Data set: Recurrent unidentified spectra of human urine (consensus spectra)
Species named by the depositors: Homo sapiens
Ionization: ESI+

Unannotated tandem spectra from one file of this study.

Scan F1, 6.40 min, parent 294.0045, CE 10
180.9932|6; 199.0036|2; 222.0198|18; 226.9987|5; 234.0074|11; 250.0147|70; 252.0180|52; 252.9778|52; 268.0253|6; 269.9913|6
270.0285|24; 270.9886|100; 275.9939|5; 285.0037|2; 288.9991|18; 294.0041|26

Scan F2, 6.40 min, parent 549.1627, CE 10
54.9401|2; 56.0408|2; 81.9080|2; 98.1096|2; 121.8808|2; 178.2277|4; 195.0140|2; 223.9057|2; 234.0921|2; 247.1529|2
277.7247|2; 289.0542|1; 327.0244|2; 334.1880|2; 353.0230|2; 457.3561|2; 524.8995|2; 549.1625|100

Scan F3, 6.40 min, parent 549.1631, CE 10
53.9969|2; 69.9569|2; 99.9111|1; 106.1417|3; 115.1329|3; 178.2277|7; 193.0308|3; 201.1889|2; 220.7540|3; 246.2657|3
256.8013|3; 379.8195|3; 418.1027|3; 438.0552|2; 457.3531|3; 514.8055|3; 549.1629|100

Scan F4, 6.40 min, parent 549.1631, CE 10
54.0648|2; 89.9802|2; 119.8825|2; 159.0605|3; 181.0726|3; 191.8000|3; 307.1092|3; 310.6710|2; 492.1661|3; 492.2908|3
546.6533|3; 549.1627|100

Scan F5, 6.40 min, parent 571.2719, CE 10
57.9010|2; 89.0341|3; 118.8481|2; 125.0359|3; 127.9634|4; 128.9295|3; 129.1262|3; 179.9248|3; 186.8304|4; 329.1812|5
334.0066|3; 395.0409|5; 418.9951|3; 478.2288|10; 513.0628|4; 553.2616|6; 556.3989|3; 571.2714|100

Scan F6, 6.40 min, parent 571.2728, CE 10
64.9620|3; 80.9797|2; 93.9318|3; 128.8926|3; 178.2257|3; 210.2045|2; 261.8937|3; 313.2851|3; 320.0685|3; 329.1819|6
416.0004|3; 478.2299|9; 553.2626|6; 571.2720|100

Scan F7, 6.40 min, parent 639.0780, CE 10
218.0400|2; 281.1107|6; 444.0235|100; 445.0277|11

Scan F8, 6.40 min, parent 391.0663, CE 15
85.0286|3; 121.0285|28; 159.0289|3; 196.0605|100; 197.0639|7; 215.0339|21; 215.0915|6; 234.0074|2; 252.0178|7; 270.0281|3
294.0285|26; 295.0313|3; 303.0504|2; 309.0388|4; 312.0389|4; 322.0234|6; 350.0183|18; 351.0218|3

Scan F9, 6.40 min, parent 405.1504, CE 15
61.0397|8; 85.9723|3; 133.0623|4; 150.8853|4; 151.0757|100; 165.0922|3; 192.1001|3; 229.1076|6; 237.1347|8; 324.7121|3
341.0688|4; 344.9950|18; 363.0056|10; 364.9485|5; 372.0241|4; 377.9390|3; 382.9589|4; 387.1882|4

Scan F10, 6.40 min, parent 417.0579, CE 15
237.1239|1; 241.1059|1; 360.0353|1; 378.0465|1; 399.0837|3; 417.0574|100

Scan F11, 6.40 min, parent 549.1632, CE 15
57.0363|2; 67.9131|2; 172.1205|3; 177.9136|2; 181.0725|3; 206.9940|3; 500.0462|3; 549.1628|100

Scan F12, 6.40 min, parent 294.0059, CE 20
180.9936|29; 192.9936|5; 199.0042|14; 208.9884|5; 211.0044|3; 222.0205|15; 224.9832|3; 226.9992|28; 234.0079|14; 245.0099|3
250.0154|11; 252.0185|41; 252.9784|87; 266.0054|6; 269.9916|6; 270.0291|17; 270.9891|100; 289.0000|6

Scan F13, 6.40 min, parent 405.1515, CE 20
61.0399|10; 133.1337|2; 151.0758|100; 161.8099|2; 178.2249|2; 181.0724|3; 187.9425|2; 193.1342|2; 200.9193|2; 229.0381|2
229.1075|4; 234.7460|2; 344.9961|10; 363.0079|6; 363.9684|2; 364.9524|2; 399.4663|2

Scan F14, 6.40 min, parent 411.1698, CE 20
101.0692|14; 160.0412|33; 162.0535|6; 190.0485|11; 207.1116|5; 218.0800|6; 234.1227|4; 235.0566|3; 235.1066|100; 236.1099|7
252.1332|3; 262.1177|19; 290.0342|3; 291.0052|4; 295.0129|4; 349.0844|15; 368.9797|4; 394.1422|8

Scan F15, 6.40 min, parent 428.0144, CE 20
132.0442|4; 169.1337|4; 233.0702|5; 242.0976|4; 251.9809|24; 262.0014|11; 265.9966|27; 269.9913|100; 277.9963|5; 288.0021|12
293.9913|10; 301.9974|5; 305.9926|3; 308.0075|6; 308.1021|6; 382.0070|24; 400.0181|11; 428.0117|7

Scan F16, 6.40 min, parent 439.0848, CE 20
263.0528|100; 263.0880|2; 439.0848|22

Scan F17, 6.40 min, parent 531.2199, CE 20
142.1229|5; 160.1336|100; 178.2244|5; 196.0608|8; 328.0968|7

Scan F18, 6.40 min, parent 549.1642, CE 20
91.9918|2; 122.0383|2; 123.0792|9; 143.9405|2; 181.0722|5; 197.7633|2; 235.1556|3; 275.9148|3; 275.9314|3; 299.1004|4
331.7610|3; 417.6844|3; 420.1214|3; 439.2390|3; 541.0586|2; 549.1630|100

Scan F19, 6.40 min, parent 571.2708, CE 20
93.8626|6; 99.0736|6; 155.0811|14; 226.1549|56; 254.1493|32; 272.1599|16; 309.0540|7; 329.1817|72; 351.1659|9; 357.7928|7
379.1623|7; 383.0045|20; 395.0410|12; 406.7580|6; 450.2336|100; 478.2290|65; 553.2625|10; 571.2718|54

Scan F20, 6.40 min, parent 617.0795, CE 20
89.8769|4; 132.0441|5; 134.0394|4; 178.9469|4; 208.9211|3; 224.1478|4; 252.9781|8; 269.9913|6; 270.9895|7; 366.0142|4
373.1436|3; 379.8942|3; 423.0379|4; 429.0103|11; 440.0488|6; 441.0475|100; 547.1174|4; 594.5649|3

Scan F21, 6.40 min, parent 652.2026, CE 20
196.0609|20; 235.1084|9; 281.1139|100; 475.9976|5; 553.2029|2

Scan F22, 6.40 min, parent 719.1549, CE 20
136.9397|5; 139.9819|4; 178.2250|9; 185.1299|4; 218.0429|48; 218.9848|3; 255.9272|3; 276.9735|4; 292.2440|4; 321.0041|4
339.9117|4; 348.0703|20; 367.0793|7; 394.0754|100; 399.0814|4; 512.9662|4; 543.1111|4; 547.1838|4

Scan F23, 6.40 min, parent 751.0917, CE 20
249.9799|6; 263.9954|10; 267.9905|10; 275.9959|4; 291.9904|4; 299.9955|3; 303.9910|4; 308.9934|27; 319.9859|4; 361.9964|5
380.0065|100; 381.0169|15; 398.0172|13; 399.0274|34; 425.0042|2; 426.0117|12; 443.0147|5; 575.0594|13

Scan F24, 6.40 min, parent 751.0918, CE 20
74.9975|4; 178.2278|8; 218.0917|4; 249.9800|5; 263.9958|9; 267.9906|11; 291.9916|4; 308.9930|24; 319.9846|6; 341.7782|4
361.9971|6; 380.0068|100; 381.0173|14; 398.0179|12; 399.0272|26; 426.0127|9; 575.0586|15; 733.5587|4

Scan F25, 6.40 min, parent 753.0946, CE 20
251.9814|4; 262.0008|5; 265.9964|19; 269.9909|37; 277.9954|6; 293.9910|7; 301.9960|6; 308.0081|4; 320.0066|6; 357.0382|6
363.9970|4; 380.0068|10; 381.0110|7; 382.0071|100; 400.0173|72; 401.0282|83; 428.0130|9; 577.0594|43

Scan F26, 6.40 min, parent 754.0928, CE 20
252.9785|6; 265.9965|2; 266.9940|6; 269.9909|3; 270.9893|10; 278.9943|3; 294.9902|3; 322.9854|3; 382.0079|9; 383.0057|100
400.0176|4; 401.0152|22; 402.0270|31; 429.0120|8; 578.0603|20

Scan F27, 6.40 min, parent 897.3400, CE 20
78.0862|5; 83.0986|5; 110.1466|5; 164.1901|5; 167.8523|5; 172.0365|9; 189.9033|5; 343.4237|5; 348.0696|10; 388.1209|6
444.1938|8; 464.1511|5; 543.7904|5; 595.8873|5; 606.2485|100; 654.8871|5; 755.2772|5; 842.5499|5

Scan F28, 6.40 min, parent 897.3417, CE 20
178.2286|3; 388.1211|6; 444.1955|5; 480.7234|2; 606.2480|100; 790.0517|2

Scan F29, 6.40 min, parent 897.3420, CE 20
175.8823|3; 181.1647|3; 260.7234|3; 291.7616|3; 336.9996|3; 348.0707|4; 368.9243|4; 388.1212|5; 402.0286|3; 420.7283|3
444.1941|8; 497.8115|3; 606.2484|100; 653.6966|3; 716.5301|3; 727.6629|4; 783.2067|3; 860.9048|4

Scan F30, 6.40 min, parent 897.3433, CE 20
219.0316|4; 271.8889|4; 275.3027|5; 276.2489|4; 277.7609|3; 291.8987|4; 384.1117|4; 410.2273|4; 432.2263|3; 444.1950|7
471.1012|4; 579.7152|4; 606.2484|100; 621.8174|4; 628.5419|4; 708.5942|4; 757.3290|4; 870.8200|3

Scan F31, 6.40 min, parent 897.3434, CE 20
73.9497|2; 153.0213|2; 154.0806|2; 264.2166|2; 293.8023|2; 388.1217|6; 444.1953|7; 472.0078|2; 476.1372|2; 606.2480|100
820.4524|2; 850.5943|2; 894.6196|2

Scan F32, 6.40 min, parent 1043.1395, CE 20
52.0070|3; 87.0287|3; 151.8280|3; 196.0600|5; 294.0284|9; 323.9767|3; 331.9751|4; 350.0193|15; 410.0398|100; 410.0722|3
416.0643|17; 428.0506|10; 429.0610|53; 465.2173|3; 489.9975|4; 496.0221|56; 502.9509|7; 571.4692|3

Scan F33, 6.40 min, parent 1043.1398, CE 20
139.1478|4; 158.8406|4; 163.0804|4; 179.0392|4; 294.0288|11; 323.9883|4; 350.0186|11; 360.1075|4; 410.0402|100; 416.0660|23
428.0512|13; 429.0611|60; 486.1154|4; 496.0229|62; 565.4745|4; 568.6495|4; 573.9584|4; 755.5283|4

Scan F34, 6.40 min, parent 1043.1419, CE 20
196.1184|5; 294.0290|12; 312.0410|6; 350.0195|11; 373.1769|5; 410.0404|100; 416.0673|20; 428.0515|6; 429.0617|60; 496.0236|65
502.9511|9; 560.4188|5; 567.5161|5; 587.6495|5; 601.4539|5; 754.7796|6; 796.8594|5; 842.6685|5

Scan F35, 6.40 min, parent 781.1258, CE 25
234.0077|9; 252.0183|32; 270.0289|14; 280.0133|4; 291.0295|3; 294.0289|48; 308.0083|2; 309.0399|5; 312.0395|8; 320.0083|3
322.0239|10; 330.0291|2; 350.0189|26; 354.0290|12; 372.0396|15; 410.0400|26; 429.0611|100

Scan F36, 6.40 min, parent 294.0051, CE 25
171.9932|7; 180.9936|50; 192.9936|6; 197.9725|14; 199.0042|22; 208.0287|10; 208.9884|13; 215.9831|8; 215.9970|5; 224.9829|10
226.0392|6; 226.9992|29; 234.0079|30; 242.9939|5; 252.0185|52; 252.9784|100; 270.0291|16; 270.9892|79

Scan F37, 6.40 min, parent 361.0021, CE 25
185.1150|3; 225.0072|2; 245.0336|2; 257.0341|7; 272.9745|5; 275.0446|5; 290.9851|12; 299.0554|7; 300.9680|12; 318.9800|100
336.9907|24

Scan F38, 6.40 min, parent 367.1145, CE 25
191.0820|100; 223.0762|4; 226.0390|3; 241.0867|6; 252.0185|6; 270.0295|5; 367.1151|2

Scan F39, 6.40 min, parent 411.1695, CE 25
72.0423|5; 101.0691|42; 160.0411|63; 162.0534|24; 190.0484|23; 207.1115|18; 218.0799|16; 229.0371|6; 234.1107|4; 234.1225|9
235.1064|100; 236.0900|4; 236.1098|9; 247.0480|5; 262.1176|18; 291.0040|5; 295.0131|6; 349.0843|27

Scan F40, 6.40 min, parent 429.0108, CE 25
180.9927|3; 208.9886|5; 215.9971|4; 226.9990|6; 234.0078|16; 251.9812|4; 252.0185|21; 252.9785|96; 269.9915|9; 270.0290|6
270.9892|100; 288.9999|4; 305.0093|3; 309.0403|4; 312.9998|5; 354.0295|8; 372.0398|6; 429.0116|12

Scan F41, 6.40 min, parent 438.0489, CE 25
121.0286|20; 156.9948|25; 196.0606|23; 217.0157|6; 242.9952|17; 249.9799|91; 261.0058|40; 262.1076|6; 267.9905|100; 318.0272|21
319.0266|31; 321.0058|22; 321.9807|5; 345.0059|10; 363.0164|33; 376.0473|5; 420.0378|8; 438.0484|28

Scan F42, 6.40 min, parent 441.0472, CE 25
121.0288|7; 159.9933|7; 196.0609|8; 202.0038|7; 220.0144|5; 245.9936|7; 252.9785|94; 264.0044|19; 269.9913|17; 270.9892|100
321.0262|17; 322.0253|11; 324.0046|5; 335.0572|6; 366.0152|17; 397.0590|6; 423.0367|6; 441.0477|25

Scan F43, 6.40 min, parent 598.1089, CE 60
56.9650|6; 141.0225|14; 159.0331|100; 177.0437|17; 185.0123|5; 194.0126|15; 203.0229|9; 208.0284|11; 212.0232|18; 213.0074|7
219.0543|5; 221.0333|6; 226.0389|27; 234.0077|11; 245.0335|42; 252.0182|36; 263.0441|23; 270.0287|38

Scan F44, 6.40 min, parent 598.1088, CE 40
141.0226|10; 159.0332|6; 185.0124|3; 201.0437|3; 213.0072|3; 227.0230|39; 234.0077|15; 245.0336|100; 252.0183|55; 263.0441|10
270.0288|24; 294.0289|8; 302.0550|7; 303.0544|5; 321.0650|3; 347.0441|10; 365.0547|3; 422.0762|3

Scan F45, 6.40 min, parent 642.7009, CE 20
121.0289|13; 178.2281|10; 196.0609|100; 197.0644|6; 219.1350|5; 271.9621|4; 274.0925|9; 292.1043|9; 376.1331|6; 402.2849|3
423.0577|3; 424.0581|7; 457.1587|74; 457.6601|16; 466.0081|4; 467.0091|29; 485.0200|12; 622.2162|5

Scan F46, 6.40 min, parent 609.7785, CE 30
70.0645|100; 86.0594|21; 115.0858|8; 127.0860|18; 143.0807|8; 155.0809|13; 171.0759|57; 197.1026|16; 211.1071|7; 214.1293|19
268.1286|19; 329.1558|8; 391.1817|12; 438.1974|9; 476.2178|10; 524.7437|21; 525.2437|11; 609.7797|6

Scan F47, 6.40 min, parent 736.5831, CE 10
75.0272|2; 144.8188|4; 183.0434|3; 202.9596|3; 383.0538|4; 390.3646|4; 418.2857|4; 423.2011|2; 451.3263|2; 453.1616|5
592.5717|4; 593.3579|4; 618.3994|4; 736.5822|100

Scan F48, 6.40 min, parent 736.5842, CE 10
69.9550|4; 107.9308|4; 137.8990|2; 192.8566|5; 195.7744|4; 236.7992|4; 278.8052|4; 309.7403|5; 355.8112|5; 504.6983|4
522.6570|5; 649.3880|5; 662.0347|4; 677.9356|5; 736.5830|100

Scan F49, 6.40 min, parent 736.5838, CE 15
67.0942|6; 104.9792|5; 142.9550|5; 178.1100|9; 240.1227|8; 365.9879|6; 454.4277|10; 458.5220|9; 535.0157|9; 672.7435|10
736.5830|100

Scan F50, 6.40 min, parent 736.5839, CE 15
109.8923|5; 129.1016|5; 133.8423|5; 134.8367|5; 213.0792|4; 285.8607|3; 402.2195|4; 445.1276|5; 453.1629|24; 591.2335|5
601.7372|5; 669.1324|6; 693.5240|5; 711.8160|4; 736.5833|100

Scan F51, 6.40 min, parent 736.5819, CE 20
90.0421|11; 98.9949|11; 116.0707|21; 173.0059|11; 237.9982|11; 272.1359|11; 297.1346|12; 349.9755|12; 388.9053|10; 439.0752|11
465.7959|13; 484.2707|12; 496.2631|13; 595.5634|11; 630.8065|14; 648.1320|12; 732.5767|11; 736.5816|100

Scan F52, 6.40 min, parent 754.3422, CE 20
68.9590|3; 70.0649|4; 166.9505|4; 187.1077|8; 252.0447|3; 254.7766|3; 311.2414|3; 348.0711|3; 383.0047|10; 402.0268|7
429.2598|3; 461.0184|4; 504.3520|3; 578.0604|13; 579.0588|4; 732.3302|3; 750.0891|4; 754.3406|100

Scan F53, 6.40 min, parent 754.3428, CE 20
127.0390|4; 178.0490|4; 186.9107|4; 268.7290|4; 359.8823|4; 543.6468|6; 587.5009|4; 705.2901|5; 720.6537|4; 746.2716|5
754.3414|100

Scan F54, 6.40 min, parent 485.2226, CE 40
67.9898|3; 114.0665|23; 177.9027|3; 224.0010|5; 240.1502|3; 249.9800|5; 264.1005|3; 266.9806|4; 284.9911|3; 322.3394|4
336.8495|3; 422.8512|3; 433.8975|3; 436.9479|3; 437.3765|4; 463.0992|3; 467.0916|4; 485.2211|100

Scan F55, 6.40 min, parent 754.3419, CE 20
129.1022|3; 187.1078|8; 244.1291|1; 383.0049|8; 384.0052|1; 401.0157|2; 402.0256|3; 429.0107|1; 578.0595|8; 579.0591|3
750.0899|1; 750.3404|2; 754.3416|100

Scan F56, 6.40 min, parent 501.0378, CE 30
127.0383|3; 136.9212|6; 154.9318|26; 172.9425|100; 190.9531|37; 198.1232|7; 239.0221|2; 256.9787|14; 257.0330|2; 274.9895|78
275.9926|5; 293.0002|25; 318.9793|16; 325.0893|5; 336.9900|9

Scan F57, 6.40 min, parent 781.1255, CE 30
215.9975|4; 234.0076|32; 252.0183|100; 270.0288|52; 280.0132|10; 291.0294|7; 294.0288|81; 308.0081|5; 309.0398|17; 312.0394|16
320.0082|4; 322.0238|18; 328.0498|4; 350.0187|24; 354.0289|34; 372.0394|43; 410.0399|8; 429.0609|70

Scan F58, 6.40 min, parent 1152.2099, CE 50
121.0284|4; 176.0024|11; 190.0175|5; 194.0126|20; 194.9963|6; 208.0281|18; 212.0231|4; 213.0071|4; 215.9967|11; 226.0389|9
234.0074|65; 252.0179|100; 270.0285|38; 280.0143|3; 296.0220|2; 309.0390|2; 764.1780|3; 1048.6365|2

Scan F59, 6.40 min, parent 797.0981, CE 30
121.0286|6; 196.0607|6; 249.9800|78; 267.9905|100; 281.0222|3; 307.0015|7; 310.0010|5; 312.9797|5; 325.0121|19; 326.0113|15
342.0063|3; 344.0218|3; 351.9906|30; 370.0012|81; 388.0116|5; 426.0119|3; 427.0224|3; 445.0332|26

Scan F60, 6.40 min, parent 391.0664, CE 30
85.0286|8; 113.0235|4; 121.0285|100; 122.0319|6; 131.0340|3; 149.0233|3; 196.0605|37; 197.0637|3; 215.0920|6; 234.0074|19
252.0180|61; 253.0213|4; 270.0285|20; 280.0132|4; 294.0286|20; 309.0396|8; 322.0226|4; 350.0186|3

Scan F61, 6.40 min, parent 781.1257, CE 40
194.0128|4; 194.9968|2; 208.0284|4; 213.0073|4; 215.9971|6; 226.0391|4; 234.0077|45; 252.0183|100; 270.0289|55; 280.0132|4
294.0289|11; 308.0082|2; 309.0398|7; 312.0395|2; 328.0499|2; 354.0290|7; 372.0395|8

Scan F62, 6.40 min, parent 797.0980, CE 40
121.0286|18; 191.9745|6; 205.9902|6; 209.9851|5; 210.9691|4; 221.9850|10; 224.0006|3; 249.9800|100; 267.9906|97; 281.0221|4
312.9796|13; 323.9958|4; 325.0122|5; 326.0113|28; 342.0062|3; 344.0218|4; 351.9906|31; 370.0012|20

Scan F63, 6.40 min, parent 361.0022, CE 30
179.0020|4; 185.1151|4; 193.0176|5; 197.0127|5; 211.0280|4; 225.0074|6; 239.0231|7; 243.0181|5; 245.0347|3; 257.0338|30
272.9746|13; 275.0444|21; 290.9852|31; 299.0555|9; 300.9679|13; 308.9955|3; 318.9800|100; 336.9908|24

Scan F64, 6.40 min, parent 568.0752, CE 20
189.0870|3; 261.0059|13; 263.9956|15; 275.9954|4; 291.9904|5; 299.9957|3; 302.0086|3; 303.0161|3; 306.0061|3; 319.9855|7
339.0164|7; 361.9958|5; 374.0325|22; 380.0066|100; 392.0430|85; 398.0172|14; 419.0276|4; 568.0748|7

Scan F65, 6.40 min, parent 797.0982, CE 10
426.0120|16; 445.0331|100; 621.0651|7

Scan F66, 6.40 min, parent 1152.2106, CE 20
294.0287|6; 350.0188|7; 410.0398|49; 428.0506|6; 429.0609|100; 605.0935|4

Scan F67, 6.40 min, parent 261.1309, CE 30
70.0650|1; 84.0442|1; 107.0490|1; 130.0497|2; 136.0756|2; 160.0756|2; 194.0024|1; 202.0863|2; 261.1309|100

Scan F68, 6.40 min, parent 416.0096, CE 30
120.0034|9; 240.0245|15; 245.0333|6; 246.0369|6; 253.9928|12; 260.9876|3; 272.0034|13; 275.9982|9; 281.9877|31; 284.0034|5
299.9982|100; 311.9982|3; 318.0088|60; 327.9931|10; 342.0089|3; 346.0038|10; 359.0539|7; 370.0696|13

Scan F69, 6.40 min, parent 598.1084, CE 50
141.0224|43; 159.0330|30; 185.0122|7; 194.0126|6; 194.9966|4; 201.0435|5; 203.0228|5; 208.0283|9; 213.0072|6; 215.9971|4
226.0388|7; 227.0228|34; 234.0075|28; 245.0334|100; 252.0181|67; 263.0440|13; 270.0286|32; 303.0538|3

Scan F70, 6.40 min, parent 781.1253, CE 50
176.0020|8; 190.0177|5; 194.0126|21; 194.9966|4; 208.0283|18; 212.0232|4; 213.0072|6; 215.9970|9; 226.0388|11; 234.0075|57
252.0181|100; 270.0287|40; 315.0178|2

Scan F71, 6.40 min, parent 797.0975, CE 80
65.0388|3; 90.9479|3; 121.0286|27; 150.9842|5; 166.9790|7; 178.9791|12; 182.9740|3; 191.9744|30; 193.9900|3; 194.9740|100
205.9900|21; 209.9849|20; 210.9689|25; 212.9845|22; 221.9849|8; 224.0005|10; 228.9795|5; 249.9798|3

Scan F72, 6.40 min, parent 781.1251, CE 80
56.9650|29; 131.9970|4; 150.0075|17; 157.9915|6; 168.0180|4; 169.0173|5; 176.0020|40; 181.0173|11; 190.0177|29; 194.0126|100
197.0123|4; 199.0279|14; 208.0282|60; 212.0232|15; 213.0072|4; 226.0388|21; 234.0075|10; 252.0181|8

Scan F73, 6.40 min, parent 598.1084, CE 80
56.9649|42; 123.0118|5; 139.0067|5; 141.0224|100; 150.0075|11; 157.0173|5; 159.0330|51; 176.0020|22; 181.0173|6; 185.0122|7
190.0176|18; 194.0126|47; 199.0278|7; 208.0282|32; 212.0231|5; 226.0388|10; 234.0074|6; 252.0181|5

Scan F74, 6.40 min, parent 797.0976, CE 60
121.0286|66; 178.9791|9; 191.9743|69; 194.9740|100; 205.9900|63; 209.9849|49; 210.9689|56; 212.9845|22; 221.9849|67; 224.0006|35
228.9794|11; 239.9955|13; 249.9798|79; 267.9904|37; 280.0056|15; 311.9955|9; 312.9793|10; 326.0111|19
